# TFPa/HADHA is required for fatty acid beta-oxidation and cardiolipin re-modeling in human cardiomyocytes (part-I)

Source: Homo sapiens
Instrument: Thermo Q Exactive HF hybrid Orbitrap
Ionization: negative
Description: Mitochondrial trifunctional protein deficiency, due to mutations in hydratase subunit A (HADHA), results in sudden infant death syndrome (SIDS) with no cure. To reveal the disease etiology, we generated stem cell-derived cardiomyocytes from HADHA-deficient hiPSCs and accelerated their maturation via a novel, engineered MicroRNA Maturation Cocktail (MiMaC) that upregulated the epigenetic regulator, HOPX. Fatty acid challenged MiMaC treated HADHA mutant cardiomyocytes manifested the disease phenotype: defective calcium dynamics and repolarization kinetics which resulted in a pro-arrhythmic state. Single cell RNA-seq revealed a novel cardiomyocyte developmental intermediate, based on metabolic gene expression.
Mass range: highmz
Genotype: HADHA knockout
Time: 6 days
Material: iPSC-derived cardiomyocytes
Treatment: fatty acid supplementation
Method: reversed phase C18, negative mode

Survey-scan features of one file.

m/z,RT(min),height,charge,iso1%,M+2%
1674.9329,9.08,1.7e4,1,116,-
1510.9385,9.08,7.9e4,-,-,-
1379.9839,9.08,4.8e4,1,39,-
1631.9597,9.08,2.1e4,-,-,-
1577.0004,9.08,1.7e4,-,-,-
1506.9544,9.09,9.4e4,-,-,-
1482.9235,9.09,9.3e4,1,70,-
1614.9939,9.09,6.9e4,-,-,-
1589.9468,9.09,6.0e4,-,-,-
1445.9448,9.09,5.2e4,-,-,-
1573.9603,9.09,5.0e4,-,-,-
1529.9354,9.09,3.6e4,-,-,-
1588.9806,9.09,3.3e4,-,-,-
1566.8916,9.09,3.2e4,1,78,-
1487.9522,9.09,3.2e4,-,-,-
1465.9433,9.09,3.2e4,-,-,-
1406.9996,9.09,2.8e4,1,58,19
1565.8999,9.09,2.5e4,1,81,100
1689.9668,9.09,2.3e4,-,-,-
1667.9601,9.09,2.2e4,-,-,-
1522.9662,9.09,2.2e4,-,-,-
1439.0125,9.09,2.1e4,-,-,-
1671.9573,9.09,2.1e4,1,89,-
1428.8322,9.09,2.1e4,-,-,-
1570.9431,9.09,1.8e4,-,-,-
1296.8854,9.09,2.4e4,-,-,-
1517.9655,9.10,8.6e4,1,81,-
1599.9707,9.10,4.8e4,1,81,-
1574.9649,9.10,4.2e4,1,79,-
1446.9492,9.10,4.1e4,-,-,-
1297.8898,9.10,3.2e4,-,-,-
1530.9365,9.10,2.6e4,-,-,-
1595.9223,9.10,2.5e4,1,108,-
1550.9142,9.10,2.3e4,-,-,-
1576.9296,9.10,2.3e4,1,118,95
1434.9977,9.10,2.1e4,-,-,-
1536.9536,9.10,1.3e5,-,-,-
1471.9607,9.10,1.1e5,1,81,-
1512.9680,9.10,8.0e4,1,71,40
1613.9918,9.10,7.3e4,-,-,-
1491.9466,9.10,6.6e4,-,-,-
1526.9918,9.10,6.2e4,-,-,-
1592.9097,9.10,5.4e4,1,110,-
1607.9680,9.10,5.1e4,1,80,70
1590.9402,9.10,5.0e4,1,114,-
1511.9426,9.10,4.5e4,-,-,-
1428.2068,9.10,4.2e4,1,85,-
1427.7882,9.10,3.4e4,1,97,-
1527.9434,9.10,3.2e4,1,119,-
1548.9546,9.10,2.8e4,-,-,-
1489.9693,9.10,2.8e4,-,-,-
1635.9784,9.10,2.7e4,-,-,-
1630.9549,9.10,2.5e4,-,-,-
1521.0599,9.10,2.3e4,-,-,-
1569.9442,9.10,2.2e4,-,-,-
1674.9230,9.10,2.1e4,-,-,-
1467.9460,9.10,2.1e4,-,-,-
1677.9326,9.10,1.8e4,-,-,-
1687.9504,9.10,1.7e4,-,-,-
1657.9733,9.11,2.5e4,-,-,-
1664.9695,9.11,2.2e4,-,-,-
1694.9586,9.11,1.7e4,-,-,-
1492.9521,9.11,5.1e4,1,56,-
1484.3790,9.11,1.7e4,1,98,79
1602.0150,9.12,2.5e4,1,91,-
1516.9911,9.12,2.2e4,-,-,-
1632.9436,9.12,1.9e4,-,-,-
1671.9514,9.12,1.7e4,-,-,-
1498.9775,9.12,9.4e4,-,-,-
1543.9801,9.12,9.2e4,-,-,-
1594.9210,9.12,3.4e4,-,-,-
1466.9436,9.12,2.8e4,-,-,-
1547.9484,9.12,2.4e4,-,-,-
1522.0597,9.12,2.4e4,-,-,-
1698.9567,9.12,2.4e4,1,95,-
1550.9258,9.12,2.0e4,-,-,-
1551.9831,9.12,1.0e5,-,-,-
1538.9877,9.12,8.7e4,-,-,-
1615.9604,9.12,6.6e4,-,-,-
1537.9629,9.12,6.2e4,-,-,-
1625.9828,9.12,5.9e4,-,-,-
1634.9919,9.12,5.2e4,-,-,-
1554.9607,9.12,5.0e4,1,92,-
1642.0136,9.12,4.2e4,-,-,-
1455.1888,9.12,3.6e4,-,-,-
1637.9590,9.12,3.0e4,-,-,-
1673.9318,9.12,2.7e4,-,-,-
1681.9660,9.12,2.0e4,-,-,-
1456.2315,9.12,1.9e4,-,-,-
1545.9863,9.13,4.2e4,-,-,-
1661.9914,9.13,2.7e4,-,-,-
1629.9567,9.13,2.0e4,-,-,-
1575.9265,9.13,1.8e4,-,-,-
1667.9516,9.13,1.9e4,-,-,-
1552.9845,9.13,9.2e4,1,83,-
1640.0079,9.13,8.8e4,1,95,-
1459.0285,9.13,7.3e4,-,-,-
1616.9583,9.13,7.1e4,1,80,-
1626.9879,9.13,5.4e4,-,-,-
1454.2289,9.13,4.9e4,1,94,-
